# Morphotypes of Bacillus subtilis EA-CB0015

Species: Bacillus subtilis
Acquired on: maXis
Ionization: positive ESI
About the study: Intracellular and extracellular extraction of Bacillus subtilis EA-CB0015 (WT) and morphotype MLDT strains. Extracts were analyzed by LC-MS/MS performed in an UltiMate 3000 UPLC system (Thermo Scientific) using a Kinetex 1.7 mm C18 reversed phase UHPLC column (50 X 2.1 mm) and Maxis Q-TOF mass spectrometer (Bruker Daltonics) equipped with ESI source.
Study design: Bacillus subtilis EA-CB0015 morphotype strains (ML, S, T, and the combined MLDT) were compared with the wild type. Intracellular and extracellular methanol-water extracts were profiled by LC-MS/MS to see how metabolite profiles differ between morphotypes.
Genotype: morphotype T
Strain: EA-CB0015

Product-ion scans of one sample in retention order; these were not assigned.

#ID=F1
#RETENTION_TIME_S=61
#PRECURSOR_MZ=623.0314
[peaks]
1) 623.032; 88.6
2) 559.021; 4.5
3) 558.017; 34.7
4) 541.009; 12.5
5) 540.006; 100.0
6) 477.989; 39.2
7) 475.993; 21.5
8) 457.983; 6.0
9) 455.988; 20.7
10) 415.971; 15.2
11) 413.977; 14.9
12) 395.965; 5.7
13) 393.970; 19.6
14) 373.966; 4.5
15) 353.954; 5.1
16) 351.959; 7.7
17) 331.953; 12.6
18) 289.941; 7.9
$$$$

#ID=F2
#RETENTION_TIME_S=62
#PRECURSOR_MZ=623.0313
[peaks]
1) 623.033; 84.7
2) 558.017; 29.3
3) 541.008; 11.9
4) 540.006; 100.0
5) 477.988; 38.8
6) 475.993; 21.6
7) 457.983; 6.0
8) 455.988; 19.4
9) 415.972; 12.7
10) 413.975; 12.9
11) 395.967; 4.7
12) 393.970; 20.9
13) 373.961; 4.9
14) 353.954; 5.9
15) 351.958; 9.1
16) 331.951; 14.8
17) 289.943; 7.7
18) 274.934; 4.4
$$$$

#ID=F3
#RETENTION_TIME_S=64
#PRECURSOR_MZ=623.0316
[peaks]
1) 623.032; 92.8
2) 558.016; 34.3
3) 541.007; 12.5
4) 540.005; 100.0
5) 478.987; 5.4
6) 477.988; 44.8
7) 475.993; 23.7
8) 457.985; 6.3
9) 455.987; 22.8
10) 415.971; 17.2
11) 413.974; 17.5
12) 395.964; 5.2
13) 393.969; 25.6
14) 373.962; 5.7
15) 351.959; 11.0
16) 331.953; 16.3
17) 289.943; 8.8
18) 269.938; 5.7
$$$$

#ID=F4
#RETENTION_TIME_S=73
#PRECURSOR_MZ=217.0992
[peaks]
1) 212.949; 6.7
2) 209.127; 6.6
3) 194.947; 8.4
4) 188.079; 5.6
5) 171.089; 6.0
6) 154.064; 8.2
7) 146.066; 7.1
8) 145.085; 25.0
9) 144.084; 100.0
10) 144.054; 5.7
11) 143.079; 14.4
12) 142.062; 9.8
13) 133.061; 6.5
14) 129.060; 11.5
15) 120.083; 6.0
16) 117.071; 6.2
17) 115.063; 7.1
18) 97.994; 7.0
$$$$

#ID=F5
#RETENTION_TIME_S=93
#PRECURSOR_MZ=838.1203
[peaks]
1) 718.554; 5.1
2) 644.984; 7.4
3) 644.022; 22.0
4) 623.030; 26.9
5) 622.036; 100.0
6) 621.911; 7.0
7) 602.054; 5.1
8) 570.525; 7.4
9) 415.972; 5.9
10) 393.179; 5.1
11) 354.936; 5.2
12) 339.757; 5.1
13) 275.110; 5.5
14) 245.109; 5.7
15) 237.024; 5.6
16) 217.097; 58.1
17) 145.087; 7.8
18) 144.083; 40.1
$$$$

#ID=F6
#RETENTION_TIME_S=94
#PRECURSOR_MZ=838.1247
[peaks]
1) 706.847; 5.3
2) 644.009; 31.3
3) 623.035; 14.6
4) 622.029; 100.0
5) 534.953; 6.0
6) 517.746; 5.7
7) 412.986; 5.5
8) 393.914; 6.3
9) 379.958; 5.6
10) 317.081; 5.7
11) 298.066; 5.3
12) 292.911; 5.3
13) 274.070; 7.6
14) 217.100; 20.5
15) 176.074; 6.7
16) 167.028; 6.1
17) 145.086; 5.5
18) 144.081; 18.8
$$$$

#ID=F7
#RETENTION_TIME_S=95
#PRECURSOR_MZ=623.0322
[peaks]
1) 623.032; 92.1
2) 558.017; 36.0
3) 541.008; 12.8
4) 540.005; 100.0
5) 478.986; 4.8
6) 477.989; 41.0
7) 475.993; 25.5
8) 457.983; 6.6
9) 455.987; 20.9
10) 415.971; 13.2
11) 413.975; 15.9
12) 393.969; 24.9
13) 373.963; 5.6
14) 353.954; 4.9
15) 351.959; 9.5
16) 331.953; 13.8
17) 289.943; 6.7
18) 287.947; 4.8
$$$$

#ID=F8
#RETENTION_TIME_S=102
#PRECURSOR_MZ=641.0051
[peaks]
1) 641.009; 18.4
2) 617.960; 8.8
3) 612.197; 7.2
4) 604.027; 14.2
5) 603.026; 14.2
6) 602.025; 100.0
7) 582.032; 12.0
8) 581.972; 7.3
9) 577.526; 9.8
10) 559.793; 7.7
11) 523.910; 7.9
12) 505.921; 7.7
13) 480.558; 8.5
14) 477.988; 7.6
15) 393.968; 14.0
16) 333.145; 10.6
17) 278.058; 7.2
18) 225.957; 8.0
$$$$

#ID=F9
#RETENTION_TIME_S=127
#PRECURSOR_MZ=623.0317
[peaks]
1) 623.031; 85.6
2) 558.015; 35.7
3) 541.008; 12.6
4) 540.005; 100.0
5) 477.988; 39.7
6) 475.992; 25.5
7) 457.982; 7.3
8) 455.987; 22.0
9) 415.971; 14.6
10) 413.976; 16.9
11) 393.969; 21.5
12) 373.963; 5.5
13) 353.952; 5.0
14) 351.959; 10.5
15) 333.947; 4.7
16) 331.952; 13.2
17) 290.925; 4.9
18) 289.943; 7.0
$$$$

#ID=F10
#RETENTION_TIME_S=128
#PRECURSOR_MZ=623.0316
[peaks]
1) 623.032; 82.9
2) 558.016; 31.6
3) 541.007; 9.5
4) 540.006; 100.0
5) 478.985; 4.5
6) 477.988; 37.6
7) 475.993; 23.7
8) 457.983; 6.8
9) 455.986; 21.4
10) 415.971; 13.0
11) 413.975; 13.4
12) 393.969; 22.6
13) 353.953; 5.7
14) 351.959; 8.9
15) 331.953; 13.0
16) 329.957; 4.7
17) 289.943; 6.5
18) 287.947; 5.6
$$$$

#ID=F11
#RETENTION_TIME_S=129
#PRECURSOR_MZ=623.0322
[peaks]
1) 623.032; 84.8
2) 558.017; 33.6
3) 541.006; 12.0
4) 540.005; 100.0
5) 478.989; 5.2
6) 477.988; 38.5
7) 475.993; 24.5
8) 457.985; 8.1
9) 455.986; 20.8
10) 415.973; 14.2
11) 413.975; 13.7
12) 393.969; 22.1
13) 353.955; 5.4
14) 351.959; 9.1
15) 331.952; 11.6
16) 290.926; 5.1
17) 289.943; 7.9
18) 287.947; 5.1
$$$$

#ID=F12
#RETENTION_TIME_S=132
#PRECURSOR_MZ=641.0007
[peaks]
1) 624.286; 6.5
2) 622.022; 8.3
3) 603.031; 15.1
4) 602.022; 100.0
5) 601.968; 16.1
6) 582.020; 9.1
7) 540.002; 13.9
8) 528.280; 6.7
9) 518.212; 6.5
10) 437.099; 6.6
11) 363.037; 7.0
12) 324.078; 10.4
13) 306.127; 8.0
14) 294.735; 7.4
15) 278.070; 6.4
16) 275.119; 8.7
17) 223.095; 7.5
18) 213.101; 8.6
$$$$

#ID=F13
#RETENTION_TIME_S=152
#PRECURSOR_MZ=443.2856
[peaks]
1) 371.063; 7.3
2) 279.093; 5.3
3) 247.104; 7.5
4) 234.108; 5.5
5) 233.120; 6.7
6) 229.122; 8.0
7) 218.122; 12.0
8) 217.118; 100.0
9) 213.086; 5.3
10) 208.105; 6.7
11) 201.123; 7.8
12) 199.180; 18.6
13) 185.164; 10.1
14) 185.093; 6.5
15) 173.130; 7.7
16) 130.065; 4.9
17) 129.107; 8.1
18) 122.101; 4.9
$$$$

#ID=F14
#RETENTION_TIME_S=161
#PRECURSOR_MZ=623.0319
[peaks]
1) 623.032; 90.9
2) 558.017; 32.3
3) 541.009; 11.4
4) 540.005; 100.0
5) 477.988; 42.2
6) 475.992; 23.4
7) 457.981; 7.1
8) 455.987; 20.9
9) 415.973; 13.9
10) 413.976; 14.0
11) 395.964; 5.1
12) 393.969; 24.3
13) 353.954; 4.7
14) 351.958; 8.0
15) 331.953; 13.4
16) 291.939; 4.7
17) 289.942; 7.9
18) 287.947; 4.6
$$$$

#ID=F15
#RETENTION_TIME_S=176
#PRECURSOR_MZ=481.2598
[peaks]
1) 481.260; 100.0
2) 362.656; 5.3
3) 291.115; 6.0
4) 270.153; 4.8
5) 261.096; 5.4
6) 231.098; 5.8
7) 215.102; 5.7
8) 199.077; 4.8
9) 186.123; 6.8
10) 184.151; 5.0
11) 184.115; 4.8
12) 180.088; 4.9
13) 166.101; 5.5
14) 156.081; 5.7
15) 136.077; 7.7
16) 129.110; 10.0
17) 120.085; 5.7
18) 110.077; 11.1
$$$$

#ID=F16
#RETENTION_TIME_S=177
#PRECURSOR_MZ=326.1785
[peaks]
1) 316.204; 7.3
2) 295.131; 5.5
3) 286.156; 5.3
4) 281.114; 6.9
5) 232.109; 6.7
6) 231.145; 10.4
7) 216.133; 5.3
8) 203.079; 5.6
9) 199.144; 9.9
10) 171.062; 11.9
11) 170.061; 100.0
12) 169.076; 5.7
13) 159.093; 42.6
14) 148.065; 11.8
15) 132.083; 30.5
16) 130.064; 10.9
17) 120.083; 32.9
18) 102.059; 5.5
$$$$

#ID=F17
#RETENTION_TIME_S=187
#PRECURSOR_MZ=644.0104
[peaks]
1) 602.026; 12.3
2) 410.242; 14.2
3) 400.251; 16.1
4) 382.245; 16.3
5) 329.184; 9.8
6) 315.167; 17.1
7) 314.204; 10.4
8) 312.177; 13.5
9) 311.169; 60.2
10) 297.157; 15.7
11) 240.134; 17.9
12) 228.137; 12.5
13) 225.162; 9.8
14) 216.144; 10.7
15) 215.139; 100.0
16) 197.168; 23.0
17) 171.115; 25.1
18) 143.121; 37.3
$$$$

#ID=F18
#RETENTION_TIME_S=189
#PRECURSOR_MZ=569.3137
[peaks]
1) 569.314; 100.0
2) 490.003; 6.8
3) 439.109; 3.3
4) 358.188; 4.0
5) 342.267; 3.3
6) 311.102; 3.2
7) 306.209; 3.3
8) 264.047; 3.3
9) 245.114; 15.3
10) 229.159; 11.4
11) 213.161; 4.5
12) 198.092; 3.4
13) 187.104; 3.7
14) 185.166; 7.8
15) 175.055; 3.1
16) 155.082; 4.0
17) 132.109; 3.2
18) 100.082; 4.7
$$$$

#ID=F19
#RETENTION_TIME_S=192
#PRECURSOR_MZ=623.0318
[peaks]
1) 623.032; 90.8
2) 558.017; 34.2
3) 541.010; 12.4
4) 540.005; 100.0
5) 477.989; 44.1
6) 475.992; 25.2
7) 457.982; 6.5
8) 455.987; 21.4
9) 415.969; 15.2
10) 413.977; 16.7
11) 395.967; 5.3
12) 393.969; 25.8
13) 351.959; 8.4
14) 331.952; 12.9
15) 290.926; 5.0
16) 289.943; 7.6
17) 287.946; 4.5
18) 269.936; 4.9
$$$$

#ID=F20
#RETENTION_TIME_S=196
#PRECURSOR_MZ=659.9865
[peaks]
1) 658.371; 44.3
2) 658.278; 4.8
3) 657.364; 100.0
4) 622.024; 4.3
5) 619.295; 4.5
6) 602.018; 7.6
7) 405.206; 5.0
8) 373.939; 4.6
9) 314.144; 4.6
10) 230.083; 4.9
11) 229.154; 5.1
12) 227.104; 4.3
13) 226.053; 4.5
14) 217.097; 5.3
15) 209.136; 4.5
16) 146.052; 4.6
17) 139.057; 4.2
18) 115.097; 4.3
$$$$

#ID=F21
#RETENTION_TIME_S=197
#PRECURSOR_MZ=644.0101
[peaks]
1) 644.013; 29.4
2) 603.015; 15.7
3) 602.022; 100.0
4) 601.971; 18.3
5) 582.007; 8.7
6) 538.014; 10.8
7) 518.015; 10.1
8) 506.912; 10.3
9) 351.114; 8.1
10) 338.678; 8.9
11) 254.152; 10.3
12) 217.088; 9.6
13) 215.149; 11.1
14) 213.091; 12.6
15) 212.088; 8.5
16) 201.121; 8.6
17) 126.093; 8.7
18) 120.088; 10.1
$$$$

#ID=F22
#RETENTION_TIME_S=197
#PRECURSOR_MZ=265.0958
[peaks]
1) 265.095; 100.0
2) 261.116; 5.3
3) 248.091; 18.9
4) 247.088; 29.7
5) 236.082; 9.3
6) 235.084; 9.8
7) 219.092; 12.7
8) 218.940; 5.3
9) 207.088; 28.3
10) 206.083; 94.0
11) 185.083; 10.3
12) 185.064; 6.2
13) 182.083; 5.2
14) 167.063; 10.2
15) 143.002; 5.3
16) 140.050; 10.5
17) 134.090; 5.2
18) 110.106; 5.1
$$$$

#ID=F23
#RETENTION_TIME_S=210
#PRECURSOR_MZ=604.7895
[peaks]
1) 512.202; 20.1
2) 455.229; 5.2
3) 440.226; 6.3
4) 415.234; 4.9
5) 356.169; 5.9
6) 341.132; 4.3
7) 303.148; 21.1
8) 302.149; 100.0
9) 284.131; 7.4
10) 283.144; 17.5
11) 263.141; 4.0
12) 246.080; 5.3
13) 244.135; 4.0
14) 214.994; 4.1
15) 211.146; 5.4
16) 205.095; 16.3
17) 188.070; 6.1
18) 183.115; 4.1
$$$$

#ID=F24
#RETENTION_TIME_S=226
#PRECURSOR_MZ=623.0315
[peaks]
1) 623.032; 96.5
2) 559.018; 4.5
3) 558.016; 34.7
4) 541.008; 13.0
5) 540.005; 100.0
6) 478.988; 5.4
7) 477.988; 38.5
8) 475.992; 22.7
9) 457.983; 6.8
10) 455.986; 20.2
11) 415.970; 11.7
12) 413.977; 17.6
13) 393.970; 22.8
14) 353.955; 5.3
15) 351.958; 8.0
16) 331.953; 13.0
17) 289.943; 5.8
18) 287.946; 4.6
$$$$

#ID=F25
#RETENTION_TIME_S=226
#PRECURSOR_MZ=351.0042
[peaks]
1) 300.207; 5.8
2) 288.252; 33.5
3) 276.956; 6.8
4) 257.933; 9.7
5) 245.228; 10.3
6) 244.224; 100.0
7) 238.983; 4.9
8) 224.204; 4.9
9) 209.950; 5.8
10) 178.021; 5.1
11) 176.133; 4.9
12) 173.076; 4.9
13) 158.118; 14.8
14) 156.172; 10.2
15) 155.154; 5.8
16) 146.120; 10.2
17) 120.077; 4.8
18) 106.054; 8.0
$$$$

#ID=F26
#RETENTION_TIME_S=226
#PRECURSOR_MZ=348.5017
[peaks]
1) 327.999; 15.7
2) 317.165; 17.1
3) 300.984; 17.7
4) 288.251; 97.2
5) 245.231; 53.0
6) 244.228; 100.0
7) 226.080; 16.3
8) 207.090; 15.5
9) 205.135; 16.6
10) 203.068; 17.7
11) 200.013; 19.6
12) 184.078; 18.0
13) 179.070; 24.0
14) 177.002; 15.5
15) 171.078; 15.2
16) 161.051; 18.0
17) 132.071; 16.6
18) 97.066; 18.5
$$$$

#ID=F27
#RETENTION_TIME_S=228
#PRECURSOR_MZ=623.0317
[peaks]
1) 623.031; 100.0
2) 559.022; 4.3
3) 558.016; 30.4
4) 541.007; 10.9
5) 540.005; 97.7
6) 478.985; 4.0
7) 477.988; 38.2
8) 475.993; 21.9
9) 457.982; 7.2
10) 455.987; 20.6
11) 415.972; 14.2
12) 413.975; 16.3
13) 393.970; 21.5
14) 353.954; 5.0
15) 351.958; 10.1
16) 331.954; 9.9
17) 291.936; 4.4
18) 289.941; 6.2
$$$$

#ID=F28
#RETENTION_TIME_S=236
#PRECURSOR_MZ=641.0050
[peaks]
1) 641.002; 26.7
2) 603.023; 24.7
3) 602.029; 100.0
4) 601.968; 34.1
5) 582.013; 19.7
6) 540.006; 17.3
7) 518.028; 12.5
8) 468.033; 11.4
9) 455.983; 21.4
10) 402.414; 12.7
11) 399.139; 13.6
12) 384.176; 13.3
13) 268.154; 14.0
14) 224.957; 11.8
15) 186.050; 14.2
16) 184.000; 12.7
17) 124.004; 15.1
18) 115.041; 13.1
$$$$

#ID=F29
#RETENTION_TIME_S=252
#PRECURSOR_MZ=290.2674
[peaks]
1) 290.266; 100.0
2) 275.184; 5.5
3) 265.901; 5.2
4) 256.935; 5.3
5) 246.242; 19.4
6) 231.065; 6.4
7) 228.227; 6.6
8) 224.093; 5.5
9) 214.216; 12.7
10) 210.124; 5.4
11) 202.109; 14.7
12) 192.025; 7.3
13) 188.061; 6.9
14) 151.109; 14.2
15) 150.116; 58.6
16) 132.105; 40.8
17) 118.068; 5.4
$$$$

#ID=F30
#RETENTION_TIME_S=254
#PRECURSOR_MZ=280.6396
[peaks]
1) 274.091; 5.9
2) 263.139; 12.5
3) 257.079; 7.4
4) 256.091; 7.8
5) 254.138; 8.3
6) 238.123; 6.8
7) 235.138; 7.0
8) 224.203; 100.0
9) 217.135; 7.5
10) 210.032; 15.9
11) 193.020; 5.7
12) 192.017; 46.9
13) 190.962; 5.7
14) 180.102; 20.7
15) 174.008; 20.1
16) 168.020; 8.5
17) 152.110; 11.5
18) 113.991; 7.8
$$$$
